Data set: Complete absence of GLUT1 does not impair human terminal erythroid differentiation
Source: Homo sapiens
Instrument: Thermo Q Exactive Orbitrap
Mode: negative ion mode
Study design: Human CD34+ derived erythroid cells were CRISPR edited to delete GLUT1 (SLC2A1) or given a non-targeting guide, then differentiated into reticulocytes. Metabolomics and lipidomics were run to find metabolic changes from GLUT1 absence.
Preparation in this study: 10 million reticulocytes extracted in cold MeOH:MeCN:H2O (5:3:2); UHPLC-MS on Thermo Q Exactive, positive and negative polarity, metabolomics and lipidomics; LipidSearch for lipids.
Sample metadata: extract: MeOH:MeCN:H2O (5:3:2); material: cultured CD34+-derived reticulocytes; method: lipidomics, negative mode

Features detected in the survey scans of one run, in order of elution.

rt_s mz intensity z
134 509.288 2.7e5 1
135 381.232 2.7e5 1
135 500.278 3.1e6 1
135 297.243 6.5e5 1
136 339.200 5.1e6 1
136 578.346 1.9e6 1
136 213.185 8.5e5 1
136 524.278 2.8e5 1
137 448.274 5.6e5 1
138 335.151 3.0e5 -
138 433.238 2.2e5 1
138 528.273 2.1e5 1
138 158.974 9.0e5 -
138 526.294 5.2e5 1
138 380.257 5.1e5 1
139 205.159 7.0e6 1
139 599.359 3.0e6 1
139 662.355 1.5e6 1
139 347.259 5.6e5 1
139 402.232 3.5e5 1
139 683.392 3.0e5 1
140 460.343 2.2e5 1
141 321.211 5.2e5 1
141 464.278 8.0e5 1
141 604.362 2.9e5 1
142 281.249 4.1e5 1
142 684.409 4.0e5 1
142 428.248 3.2e5 1
143 554.346 1.4e7 1
143 480.309 1.3e6 1
143 636.350 2.2e5 1
143 299.259 4.5e5 1
143 640.347 4.0e5 1
143 750.407 3.8e5 1
143 729.384 2.7e5 1
143 687.411 2.4e5 1
143 610.336 2.3e5 -
143 652.383 2.3e5 1
144 473.282 5.9e6 1
144 599.320 3.6e6 1
